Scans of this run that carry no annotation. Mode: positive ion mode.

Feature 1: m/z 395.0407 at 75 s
209.0195 (100), 210.0226 (16), 187.0410 (15), 211.0287 (10), 205.0707 (10), 125.0757 (8), 216.1224 (8), 92.0117 (8), 206.0771 (8), 180.8501 (7), 359.2125 (7), 195.8500 (7), 311.1203 (7), 157.0725 (7), 194.1546 (7), 233.8704 (7), 106.8463 (7), 184.2370 (7), 316.8937 (7), 183.0771 (6), 373.1208 (6), 215.0178 (6)

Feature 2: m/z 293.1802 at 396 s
234.1131 (100), 188.1060 (42), 146.0609 (10), 125.0623 (9), 69.0084 (8), 136.0753 (8), 269.0196 (8), 151.0548 (8), 189.1126 (8), 139.9978 (8), 143.9966 (8), 253.9176 (8), 261.1068 (8), 273.2242 (7), 59.0846 (7), 245.1274 (7), 235.1191 (7), 154.2021 (7), 201.2173 (7), 103.0558 (7), 105.0761 (7), 203.0255 (7)

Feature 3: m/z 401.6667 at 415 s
379.1736 (100), 378.6719 (95), 367.1306 (88), 379.6662 (74), 185.0938 (35), 321.1208 (35), 393.1542 (32), 384.1609 (32), 258.0956 (25), 338.1680 (24), 390.7197 (23), 394.7072 (23), 140.0896 (22), 110.0296 (21), 328.3614 (21), 370.6656 (21), 291.2884 (20), 327.0823 (20), 370.1421 (20), 272.1526 (20), 366.1434 (19), 268.0932 (19)

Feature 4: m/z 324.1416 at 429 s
213.0909 (100), 257.1387 (100), 149.8755 (59), 256.1360 (57), 200.1008 (51), 108.0862 (50), 260.1203 (50), 270.1491 (49), 121.0682 (47), 188.1140 (47), 150.0949 (44), 270.8081 (43), 65.0282 (42), 241.0591 (42), 254.1331 (41), 181.9261 (40), 113.0459 (38), 222.1353 (38), 156.0836 (37), 206.0797 (37), 304.1070 (36), 126.9008 (35)

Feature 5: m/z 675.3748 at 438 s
349.1876 (100), 350.1916 (16), 675.3771 (12), 673.2850 (9), 593.7377 (7), 349.2506 (7), 155.1154 (7), 265.9921 (7), 578.8849 (7), 186.9237 (7), 254.8253 (6), 234.0346 (6), 249.8301 (6), 617.1605 (6), 352.0508 (6), 368.7466 (6), 231.0844 (6), 384.4309 (6), 455.1608 (6), 538.9289 (6), 614.9573 (6), 349.6649 (5)

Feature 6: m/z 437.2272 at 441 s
437.2332 (100), 195.1106 (12), 435.1935 (11), 242.9691 (9), 244.9493 (9), 341.0685 (8), 209.1047 (8), 195.0537 (8), 372.1439 (8), 179.1473 (7), 146.0598 (7), 377.1172 (7), 311.1826 (7), 346.0783 (7), 379.0173 (7), 414.2348 (7), 152.0296 (7), 164.0678 (7), 358.1712 (7), 405.6836 (7), 296.0562 (7), 364.1313 (7)

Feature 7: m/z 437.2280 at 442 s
167.1213 (100), 325.8626 (98), 391.9278 (96), 340.4071 (95), 422.2493 (93), 332.1949 (91), 421.1376 (90), 398.4720 (88), 406.1688 (88), 273.1546 (86), 315.1238 (84), 332.1587 (84), 426.6532 (84), 108.0385 (82), 291.9167 (82), 435.1622 (82), 219.0783 (81), 259.1001 (81), 329.0031 (81), 376.1438 (81), 64.9784 (79), 288.1408 (79)

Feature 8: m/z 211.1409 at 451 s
211.1429 (100), 167.0635 (15), 47.0483 (12), 166.0705 (12), 154.0727 (12), 105.0109 (11), 138.1259 (11), 164.0633 (10), 192.0582 (10), 101.1135 (10), 113.0714 (10), 98.0608 (9), 184.1479 (8), 186.9729 (8), 112.0368 (8), 149.9098 (8), 195.0487 (7), 134.0111 (7), 127.0848 (7), 155.1494 (7), 183.1458 (6)

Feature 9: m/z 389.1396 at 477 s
266.0884 (100), 285.0626 (14), 217.0831 (13), 300.0317 (13), 222.0592 (12), 258.0829 (12), 213.0900 (12), 267.0905 (12), 169.1444 (11), 235.0898 (11), 112.0325 (11), 305.0902 (10), 229.1552 (10), 132.0849 (10), 341.1206 (10), 143.0331 (10), 268.0902 (10), 155.9569 (10), 122.0557 (9), 152.0397 (9), 165.0691 (9), 291.0765 (9)

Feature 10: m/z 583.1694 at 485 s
303.0848 (100), 304.0875 (29), 159.0918 (12), 208.0617 (11), 400.0237 (10), 377.0514 (9), 581.2482 (9), 245.2146 (8), 208.1042 (8), 255.2259 (8), 270.1766 (8), 236.0914 (7), 335.1425 (7), 243.9260 (7), 133.0794 (7), 220.9504 (7), 302.0628 (7), 171.0705 (7), 195.9334 (7), 196.9811 (7), 408.0650 (7), 561.2646 (7)

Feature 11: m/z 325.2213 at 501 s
284.0748 (100), 162.1266 (98), 163.1323 (68), 159.0818 (65), 68.9389 (48), 278.9786 (44), 190.0964 (42), 290.0467 (42), 274.0539 (42), 133.0639 (40), 317.0034 (40), 166.1140 (39), 275.0697 (39), 167.1211 (38), 183.9722 (38), 262.0822 (38), 284.1518 (37), 279.9435 (36), 164.1044 (35), 222.8598 (35), 205.0611 (34), 262.9949 (34)

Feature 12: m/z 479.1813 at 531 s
253.1039 (100), 251.0887 (65), 254.1056 (11), 252.0916 (11), 250.0897 (6), 195.1017 (5), 235.0917 (5), 241.0863 (4), 144.0416 (3), 249.0841 (3), 107.9972 (3), 214.1137 (2), 355.1435 (2), 270.1108 (2), 232.0837 (2), 232.9639 (2), 102.0380 (2), 292.1288 (2), 212.1640 (2), 217.1386 (2), 228.1888 (2), 363.1403 (2)

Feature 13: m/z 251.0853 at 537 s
251.0889 (100), 235.0937 (10), 143.0332 (6), 223.0621 (5), 195.0982 (4), 124.9903 (4), 208.9423 (4), 241.0634 (3), 152.0383 (3), 240.0698 (3), 218.9842 (3), 151.0399 (3), 109.0983 (3), 111.0108 (3), 190.9258 (3), 242.0797 (3), 91.0195 (3), 107.0602 (3), 149.0958 (3), 195.0760 (3), 233.0519 (3), 139.0056 (3)

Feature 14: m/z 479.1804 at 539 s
251.0867 (100), 253.1045 (44), 440.2399 (13), 214.0756 (11), 173.0805 (11), 252.0992 (10), 248.0714 (10), 258.1207 (9), 383.1629 (9), 433.1568 (8), 457.0685 (8), 64.9816 (8), 440.2080 (8), 468.2159 (8), 121.0943 (8), 456.0266 (8), 132.0330 (8), 308.9326 (8), 197.1384 (7), 223.0852 (7), 439.0547 (7), 476.2413 (7)

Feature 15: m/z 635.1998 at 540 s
329.0988 (100), 330.1047 (28), 271.0547 (25), 331.1003 (12), 329.2342 (11), 561.2542 (9), 475.7439 (9), 611.9392 (8), 360.0003 (8), 272.0645 (8), 274.0698 (8), 405.4951 (8), 298.3275 (7), 251.0959 (7), 326.2507 (7), 388.0954 (7), 576.1376 (7), 165.8829 (6), 420.2027 (6), 488.0999 (6), 251.2000 (6), 580.1583 (6)

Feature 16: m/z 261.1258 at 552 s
227.9964 (100), 167.0360 (90), 172.0741 (85), 259.0601 (81), 234.0527 (78), 241.0497 (78), 130.9936 (73), 201.0421 (73), 167.8886 (71), 197.1023 (71), 219.9367 (69), 246.0879 (69), 259.1773 (69), 122.0512 (68), 218.0810 (68), 195.1123 (64), 158.9964 (63), 181.8992 (63), 222.0492 (59), 210.1061 (47)

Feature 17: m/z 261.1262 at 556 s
143.9939 (100), 253.0523 (56), 193.1490 (52), 186.9645 (49), 142.0255 (48), 212.9998 (48), 148.9000 (46), 259.1133 (45), 137.1347 (41), 244.9372 (41), 127.9815 (40), 183.8560 (39), 186.0648 (39), 237.8468 (39), 237.7393 (38)

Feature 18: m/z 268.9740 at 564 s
268.9779 (100), 236.0005 (26), 213.9721 (15), 186.9617 (11), 215.9687 (9), 234.0061 (8), 237.9954 (8), 242.0275 (7), 225.9694 (7), 208.9843 (6), 160.8844 (6), 180.9947 (5), 151.9932 (5), 115.0653 (5), 182.9835 (5), 267.1557 (5), 209.1369 (5), 252.9671 (5), 187.9511 (4), 209.9926 (4), 229.1432 (4), 137.0207 (4)

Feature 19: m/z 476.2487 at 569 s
251.0891 (100), 252.0904 (16), 362.1331 (10), 251.0459 (10), 186.9972 (8), 269.0980 (8), 372.1500 (8), 362.0809 (7), 194.0906 (7), 204.2239 (7), 420.2337 (7), 233.0916 (7), 225.0758 (7), 409.0988 (7), 123.0185 (7), 257.0857 (7), 364.1403 (7), 287.0878 (6), 178.7988 (6), 191.0332 (6), 258.0859 (6), 176.1341 (6)

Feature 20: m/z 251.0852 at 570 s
251.0874 (100), 56.9125 (13), 227.9754 (12), 183.0419 (12), 211.0753 (12), 149.1040 (11), 190.9341 (11), 210.9539 (11), 223.1568 (11), 166.0292 (10), 209.0906 (10), 184.8531 (10), 214.1078 (10), 205.1521 (9), 165.0229 (9), 178.0676 (9), 177.0545 (9), 87.1073 (9), 215.0116 (9), 234.0892 (8), 195.1289 (8), 205.0489 (8)

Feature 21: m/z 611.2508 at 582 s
317.1241 (100), 318.1279 (23), 538.1899 (11), 307.1761 (9), 352.0807 (8), 577.5162 (8), 296.1526 (8), 563.1759 (7), 261.0360 (7), 480.1918 (7), 317.0741 (6), 609.1077 (6), 475.8707 (6), 163.9560 (6), 233.0795 (6), 512.0309 (6), 520.2150 (6), 591.3008 (6), 284.9776 (6), 68.0396 (6), 404.1304 (6), 474.0359 (6)

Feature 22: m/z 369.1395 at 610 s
369.1447 (100), 341.1486 (15), 170.0587 (14), 140.0736 (11), 182.0797 (11), 342.1497 (10), 323.1357 (9), 202.1242 (9), 188.0790 (7), 351.1348 (6), 95.0507 (6), 335.1507 (6), 171.0636 (6), 264.1155 (6), 318.1128 (6), 148.0098 (6), 165.1684 (5), 295.0331 (5), 120.8929 (5), 182.1031 (5), 229.1275 (5), 351.0576 (5)

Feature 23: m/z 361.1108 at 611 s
361.1160 (100), 275.0826 (29), 248.0118 (9), 276.0872 (9), 164.0552 (8), 341.1386 (7), 207.0951 (7), 349.8023 (6), 322.1192 (6), 306.0327 (6), 250.1415 (6), 220.1610 (5), 240.0002 (5), 298.6752 (5), 345.1092 (5), 262.1560 (5), 313.3177 (5), 110.1026 (5), 306.9003 (5), 344.0973 (5), 275.1684 (5), 169.9139 (5)

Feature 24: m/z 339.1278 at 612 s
253.0964 (100), 236.0703 (15), 237.0764 (11), 202.0084 (9), 293.0982 (9), 307.0921 (9), 179.1129 (8), 266.0179 (8), 292.9619 (8), 180.0864 (8), 209.8597 (8), 322.1835 (8), 265.1292 (8), 321.1232 (8), 255.1048 (7), 279.0980 (7), 175.7908 (7), 213.9651 (7), 170.1604 (6), 137.0415 (6), 238.0716 (6), 243.0548 (6)

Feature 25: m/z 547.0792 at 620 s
547.0837 (100), 274.0470 (22), 545.0695 (14), 312.6625 (9), 243.1212 (9), 436.6560 (8), 420.6885 (8), 271.9947 (8), 529.0811 (8), 247.0628 (7), 331.6909 (7), 528.0632 (7), 274.1028 (7), 381.1360 (7), 516.0598 (7), 545.1326 (7), 171.0207 (7), 475.0696 (7), 518.0710 (7), 166.0880 (6), 64.0974 (6), 232.0410 (6)

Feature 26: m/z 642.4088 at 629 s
642.4155 (100), 286.1389 (15), 199.1810 (12), 625.3940 (10), 227.1755 (9), 229.1176 (6), 353.2108 (5), 399.2245 (5), 154.1564 (5), 626.3995 (5), 228.1783 (4), 512.3095 (4), 354.1957 (4), 241.1130 (4), 183.1117 (4), 466.3044 (4), 512.2957 (4), 287.1378 (4), 371.2278 (4), 331.1511 (3), 381.2149 (3), 336.0878 (3)

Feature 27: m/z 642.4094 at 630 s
642.4169 (100), 399.2223 (18), 625.3919 (17), 199.1786 (15), 286.1405 (13), 267.2360 (11), 371.2286 (10), 626.3888 (9), 154.1573 (8), 227.1729 (7), 599.9216 (7), 201.1238 (7), 354.2022 (6), 467.2820 (6), 402.9662 (6), 401.2222 (5), 487.0585 (5), 524.6405 (5), 597.4033 (5), 295.2373 (5), 586.7930 (5), 296.1350 (5)

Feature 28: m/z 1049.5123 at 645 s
525.2681 (100), 526.2729 (40), 263.1370 (24), 327.1318 (22), 362.2054 (16), 199.1463 (15), 527.2751 (14), 426.2007 (13), 299.1402 (13), 497.2674 (13), 528.2979 (11), 171.1565 (10), 172.1630 (9), 235.1461 (9), 232.2235 (8), 365.9697 (8), 61.0684 (8), 123.9563 (8), 1006.2934 (8), 127.1050 (7), 136.0727 (7), 281.8784 (7)

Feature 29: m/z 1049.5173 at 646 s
525.2712 (100), 526.2750 (40), 263.1408 (35), 426.1996 (20), 235.1489 (17), 527.2847 (14), 136.0730 (13), 362.2118 (13), 497.2754 (12), 299.1356 (10), 327.1354 (10), 328.1500 (10), 199.1402 (9), 300.1409 (8), 317.1910 (7), 498.2890 (7), 264.1394 (6), 583.2074 (6), 252.8498 (6), 137.0765 (6), 263.2530 (5), 312.6630 (5)

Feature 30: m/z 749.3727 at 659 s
749.3811 (100), 459.2180 (42), 632.3055 (28), 604.3044 (14), 650.3034 (13), 705.3611 (12), 633.3066 (11), 535.1411 (11), 362.1748 (9), 649.3242 (9), 606.2763 (9), 651.3167 (9), 340.9838 (8), 525.2654 (8), 460.2278 (8), 652.3015 (7), 533.5400 (6), 747.2975 (6), 190.0767 (6), 391.8409 (6), 606.3735 (6), 447.2035 (6)

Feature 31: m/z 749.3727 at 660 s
749.3806 (100), 459.2178 (22), 632.3063 (17), 705.3531 (11), 588.2833 (7), 650.3578 (7), 605.3044 (7), 650.3092 (6), 706.3481 (6), 624.3317 (6), 526.2725 (5), 633.3541 (5), 525.2739 (5), 618.3958 (5), 533.0894 (5), 537.3855 (5), 707.3656 (5), 255.0599 (4), 366.0600 (4), 472.2395 (4), 595.7798 (4), 633.3033 (4)

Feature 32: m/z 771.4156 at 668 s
533.2961 (100), 515.2820 (54), 211.1432 (52), 195.1143 (44), 743.4383 (43), 642.3500 (40), 180.0977 (35), 402.1968 (34), 339.1996 (33), 326.2094 (32), 236.0921 (32), 208.0975 (31), 305.1441 (28), 710.9073 (28), 561.2925 (27), 464.2487 (27), 517.3038 (27), 534.3003 (26), 237.1014 (25), 167.1169 (24), 646.3712 (24), 337.1784 (24)

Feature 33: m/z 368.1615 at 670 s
353.1451 (100), 349.1308 (69), 248.8118 (59), 341.1461 (59), 352.8878 (59), 314.9052 (56), 346.0455 (56), 323.0596 (54), 304.8850 (53), 290.1143 (51), 209.1252 (49), 309.1360 (48), 280.1013 (47), 253.1492 (46), 209.1453 (45), 350.1637 (45), 133.1023 (44), 156.0250 (44), 233.1098 (44), 265.0904 (44), 289.1827 (44), 236.1830 (43)

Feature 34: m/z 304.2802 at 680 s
304.2841 (100), 256.2628 (9), 257.2655 (4), 216.7693 (4), 255.9767 (3), 288.0297 (3), 118.0856 (3), 170.1865 (3), 189.1617 (3), 56.8975 (3), 171.9044 (3), 144.8167 (3), 196.7728 (3), 211.2402 (3), 123.1134 (2), 161.0836 (2), 282.8246 (2), 58.9790 (2), 174.9475 (2), 218.8666 (2), 269.7904 (2), 95.0528 (2)

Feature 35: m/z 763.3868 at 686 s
459.2195 (100), 632.3000 (76), 650.3139 (45), 633.2961 (24), 634.3107 (22), 460.2240 (21), 651.3225 (19), 720.3552 (18), 539.2800 (10), 604.3082 (10), 634.3612 (10), 426.1976 (10), 491.1744 (10), 747.6302 (10), 215.0932 (9), 649.3370 (9), 654.1690 (9), 387.2022 (9), 472.2529 (9), 304.1553 (8), 640.3254 (8), 719.3650 (8)

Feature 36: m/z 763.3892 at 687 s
763.4004 (100), 459.2199 (11), 632.3034 (8), 650.3147 (7), 604.3066 (4), 719.3644 (3), 633.3137 (3), 460.2271 (2), 651.3161 (2), 539.2858 (2), 720.3858 (1), 605.3160 (1), 606.2823 (1), 362.1598 (1), 588.2765 (1), 525.2649 (1), 638.3445 (1), 237.0430 (1), 634.3093 (1), 413.2043 (1), 551.2653 (1), 507.2526 (1)

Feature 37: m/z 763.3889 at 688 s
459.2213 (100), 632.3048 (54), 650.3135 (46), 460.2329 (33), 633.3055 (33), 604.3100 (26), 651.3173 (23), 638.3466 (17), 719.3712 (15), 646.3218 (15), 362.1711 (13), 415.1968 (13), 408.1831 (13), 605.3126 (11), 664.3698 (10), 664.3312 (10), 539.2815 (10), 649.3362 (9), 473.2351 (9), 441.2124 (8), 720.3769 (8), 607.2948 (8)

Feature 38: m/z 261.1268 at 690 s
259.0983 (100), 185.8665 (35), 162.8720 (34), 241.8878 (26), 259.2958 (24), 109.9753 (23), 132.9989 (23), 170.9506 (23), 215.8997 (22), 233.8273 (22), 244.1590 (20), 213.0607 (19)

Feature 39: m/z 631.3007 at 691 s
631.3088 (100), 495.2022 (16), 393.1782 (14), 629.3013 (13), 564.2856 (12), 221.1307 (11), 390.7115 (11), 281.0755 (10), 518.2145 (10), 536.7267 (10), 259.1516 (10), 201.1211 (9), 508.2274 (9), 404.2020 (9), 520.7685 (9), 610.5375 (9), 628.1755 (9), 520.2100 (9), 487.2082 (9), 576.1390 (9), 513.1378 (8), 418.0639 (8)

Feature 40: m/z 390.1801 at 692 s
164.1086 (100), 231.1031 (88), 332.1471 (84), 232.1169 (64), 383.6870 (63), 262.1227 (53), 222.1044 (52), 317.6543 (52), 318.0028 (51), 217.0797 (50), 254.1074 (49), 364.2462 (47), 332.6517 (46), 369.2316 (45), 323.3490 (44), 224.0673 (43), 255.1046 (42), 262.0849 (42), 320.1324 (42), 189.0656 (41), 244.0997 (41), 338.1452 (41)

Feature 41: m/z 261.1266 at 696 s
261.1300 (100), 132.0273 (5), 259.0606 (4), 158.9709 (4), 199.8554 (4), 234.9208 (4), 230.9143 (4), 259.1158 (4), 186.9178 (3), 199.9679 (3), 116.0533 (3), 203.0815 (3), 225.0364 (3)

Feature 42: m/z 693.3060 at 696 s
346.1541 (100), 347.1592 (48), 318.1609 (44), 157.0741 (30), 348.1640 (27), 319.1635 (23), 134.0958 (16), 286.8817 (11), 220.1104 (10), 374.0041 (10), 291.1681 (10), 448.7998 (9), 287.1143 (9), 300.1348 (9), 637.0850 (9), 255.1007 (9), 312.0501 (9), 294.0422 (8), 373.1039 (8), 444.1905 (8), 344.6576 (8), 246.0999 (8)

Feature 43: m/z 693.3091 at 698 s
346.1558 (100), 318.1569 (29), 157.0763 (28), 255.0972 (25), 347.1537 (23), 348.1775 (15), 134.0942 (14), 319.1512 (13), 349.1779 (12), 323.0622 (9), 172.0762 (9), 175.1339 (9), 130.0744 (8), 135.1011 (8), 251.8468 (8), 475.2225 (8), 234.1374 (8), 477.2204 (8), 554.8028 (8), 691.3696 (8), 73.0979 (8), 136.1015 (8)

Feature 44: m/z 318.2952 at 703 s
316.3211 (100), 300.2928 (53), 282.2788 (28), 126.1262 (19), 260.7114 (18), 247.1352 (17), 278.7459 (17), 284.7157 (17), 279.0019 (17), 131.0917 (16), 223.9188 (16), 193.0716 (16), 297.8299 (15), 261.0875 (15), 100.0773 (14), 253.2805 (14), 251.1185 (14), 109.0984 (13), 230.8939 (13), 188.1421 (13), 139.1513 (13), 221.9427 (12)

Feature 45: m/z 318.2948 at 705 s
316.3214 (100), 318.2987 (86), 300.2866 (37), 301.2882 (13), 268.0212 (7), 107.0952 (7), 220.1550 (7), 159.9438 (6), 282.2791 (6), 185.2048 (6), 210.8786 (5), 221.1277 (5), 256.0434 (5), 122.1061 (5), 115.0352 (5), 270.2840 (5), 211.1938 (5), 252.2675 (5), 310.2881 (5), 269.8752 (4), 296.3167 (4), 299.8733 (4)

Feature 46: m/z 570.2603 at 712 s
570.2679 (100), 350.6553 (8), 307.7060 (7), 550.1680 (6), 271.0766 (6), 567.2638 (6), 465.2754 (6), 412.1962 (6), 411.0816 (5), 433.4722 (5), 238.0186 (5), 255.0476 (5), 427.0402 (5), 237.0554 (5), 132.0801 (5), 308.0241 (5), 565.9326 (5), 567.7474 (5), 470.7609 (5), 552.2381 (5), 553.2676 (5), 175.1344 (4)

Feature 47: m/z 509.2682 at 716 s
410.2065 (100), 120.0806 (56), 362.2059 (55), 136.0751 (53), 346.2116 (50), 311.1417 (40), 283.1403 (35), 219.1475 (33), 481.2796 (30), 347.2104 (23), 247.1412 (23), 199.1430 (22), 482.2672 (21), 171.1480 (21), 411.2106 (21), 263.1375 (20), 422.0548 (18), 220.1467 (18), 465.2444 (17), 312.1477 (16), 365.1882 (16), 235.1431 (14)

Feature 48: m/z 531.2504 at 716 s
531.2552 (100), 503.2550 (11), 529.3323 (11), 528.7509 (6), 187.9614 (6), 226.0557 (6), 174.0190 (5), 267.0865 (5), 469.9873 (5), 471.0623 (5), 206.9286 (5), 511.0392 (5), 382.1309 (5), 468.1983 (5), 388.2166 (5), 507.4954 (5), 488.3766 (4), 460.3760 (4), 489.4812 (4), 528.3828 (3)

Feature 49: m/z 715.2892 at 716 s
715.2977 (100), 624.2458 (13), 318.1594 (11), 656.2291 (7), 370.1400 (6), 346.1483 (6), 626.2452 (5), 657.2432 (5), 369.1378 (5), 486.1882 (5), 327.1354 (4), 657.1953 (4), 476.4861 (4), 485.2982 (4), 368.1359 (4), 336.4123 (4), 625.2448 (4), 404.1253 (4), 277.0773 (4), 338.2986 (4), 253.0770 (3), 278.1041 (3)

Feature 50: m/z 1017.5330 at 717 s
509.2749 (100), 510.2823 (48), 247.1417 (21), 410.2034 (18), 346.2073 (16), 511.2841 (16), 311.1377 (16), 171.1517 (14), 199.1446 (14), 219.1497 (13), 362.2040 (12), 365.1844 (12), 411.2033 (11), 481.2872 (10), 283.1400 (10), 312.1426 (9), 716.3130 (9), 497.7058 (7), 139.1790 (7), 174.7891 (7), 332.7499 (7), 482.2766 (7)

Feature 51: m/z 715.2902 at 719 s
715.2988 (100), 368.1373 (11), 624.2483 (6), 656.2313 (5), 625.2539 (4), 429.7878 (4), 675.8018 (3), 370.1583 (3), 488.7382 (3), 402.1199 (3), 346.1561 (3), 509.4485 (3), 485.1878 (3), 211.1418 (3), 277.0809 (3), 405.1469 (3), 582.2269 (3), 503.0403 (3), 657.7170 (3), 712.4203 (3), 326.9129 (3), 279.1611 (3)

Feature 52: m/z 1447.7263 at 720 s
755.4336 (100), 756.4330 (71), 517.3027 (34), 518.3077 (14), 499.2964 (12), 500.2955 (10), 757.4426 (10), 386.2071 (9), 759.4424 (6), 642.3573 (6), 625.3376 (5), 727.4454 (5), 354.2055 (5), 630.3812 (4), 433.2399 (4), 501.3009 (4), 345.1360 (4), 693.3029 (4), 346.1543 (4), 643.3559 (4), 520.3417 (3), 624.3280 (3)

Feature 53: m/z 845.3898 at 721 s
777.4128 (100), 778.4111 (28), 664.3448 (19), 646.3195 (18), 779.4150 (17), 799.3867 (15), 755.3900 (10), 449.1511 (9), 396.3381 (9), 385.2117 (8), 839.3865 (8), 702.1416 (8), 600.1078 (8), 776.2031 (8), 778.5893 (8), 539.2736 (8), 395.1186 (7), 473.2284 (7), 425.1588 (7), 797.4230 (7), 798.3843 (7), 778.3282 (7)

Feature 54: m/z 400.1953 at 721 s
397.6947 (100), 397.1954 (77), 400.1967 (28), 398.1918 (27), 398.6931 (20), 332.1469 (18), 341.1452 (12), 397.3294 (10), 317.6570 (9), 342.6661 (9), 164.1049 (9), 390.1984 (9), 390.7075 (9), 240.1298 (9), 258.1179 (8), 163.0220 (8), 332.6514 (8), 318.1404 (8), 350.1451 (8), 177.1234 (7), 335.1622 (7), 280.1266 (7)

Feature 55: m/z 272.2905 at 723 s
272.2932 (100), 270.3151 (10), 158.9709 (9), 263.7952 (9), 100.9390 (8), 212.1780 (8), 169.0792 (7), 130.0656 (7), 128.9535 (7), 188.9834 (7), 253.1055 (6), 196.2032 (6), 130.1178 (6), 256.0621 (6), 247.9330 (5)

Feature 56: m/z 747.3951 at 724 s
747.4033 (100), 473.2344 (14), 616.3108 (9), 510.2747 (6), 634.3177 (4), 617.3167 (4), 376.1921 (4), 406.6946 (4), 474.2356 (3), 588.3128 (3), 532.1989 (3), 590.3383 (3), 612.9197 (3), 233.1217 (3), 729.0588 (3), 734.2432 (3), 743.3262 (3), 703.3630 (2), 706.3998 (2), 437.3717 (2), 347.9619 (2), 397.1989 (2)

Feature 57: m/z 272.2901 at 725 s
272.2940 (100), 270.3121 (11), 138.1363 (10), 78.1021 (9), 238.9159 (9), 205.0778 (9), 158.9601 (9), 230.0595 (9), 169.9812 (7), 249.1099 (7)

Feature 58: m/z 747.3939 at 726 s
747.4048 (100), 473.2380 (18), 616.3115 (12), 617.3156 (10), 634.3210 (8), 588.2973 (6), 509.2656 (4), 635.3235 (4), 396.1927 (4), 510.2726 (4), 475.2417 (4), 634.2009 (3), 631.8824 (3), 499.6579 (3), 622.3461 (3), 397.1862 (3), 634.0004 (3), 261.1483 (3), 455.2198 (3), 636.3253 (3), 546.9282 (3), 571.2336 (3)

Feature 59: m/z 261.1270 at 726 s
261.1291 (100), 190.0056 (13), 130.8911 (11), 197.0911 (10), 259.1273 (10), 241.1176 (9), 134.1583 (8), 192.1019 (8)

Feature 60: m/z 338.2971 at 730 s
247.0193 (100), 140.1084 (82), 128.0333 (77), 181.0333 (77), 312.1670 (77), 215.1343 (75), 241.0344 (72), 263.0787 (68), 319.2290 (65), 194.0462 (63), 139.1113 (62), 327.3847 (62), 336.2599 (62), 100.0753 (60), 221.0628 (60), 244.9279 (58)

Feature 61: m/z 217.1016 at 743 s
217.1042 (100), 111.1197 (12), 202.9312 (8), 215.0841 (7), 176.9905 (7), 199.0992 (5), 50.0009 (5), 211.0199 (5)

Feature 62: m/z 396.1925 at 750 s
285.1347 (100), 267.1204 (69), 323.1790 (51), 107.0494 (44), 393.1955 (43), 280.1193 (28), 156.0242 (27), 286.1353 (22), 219.1527 (20), 381.2926 (20), 82.0794 (19), 276.8951 (19), 380.3138 (18), 374.6912 (17), 59.0219 (17), 268.1224 (16), 334.3470 (15), 355.1861 (15), 251.8764 (15), 287.1464 (15), 318.0961 (15), 371.6538 (15)

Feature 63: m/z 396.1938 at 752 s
396.1975 (100), 267.1221 (25), 285.1322 (17), 163.1123 (16), 324.1840 (9), 323.1892 (8), 149.0639 (8), 156.0315 (8), 161.0838 (8), 280.1966 (7), 299.1228 (7), 71.0889 (7), 219.1719 (7), 331.1843 (6), 394.2164 (6), 242.1512 (6), 182.0685 (6), 260.0947 (6), 268.1356 (6), 286.7343 (6), 221.8122 (6), 332.8489 (6)

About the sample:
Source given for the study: Microbial and fungal isolates from lichen
Acquired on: maXis
Study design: Microbial isolates (bacteria, fungi, cyanobacteria) were cultured from a Peltigera hymenina lichen on different agar media and extracted for LC-MS/MS. The data were co-networked with lichen scrape spectra to assign molecules to producer microbes.
Sample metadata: material: agar culture extract
Dataset: Lichen isolates
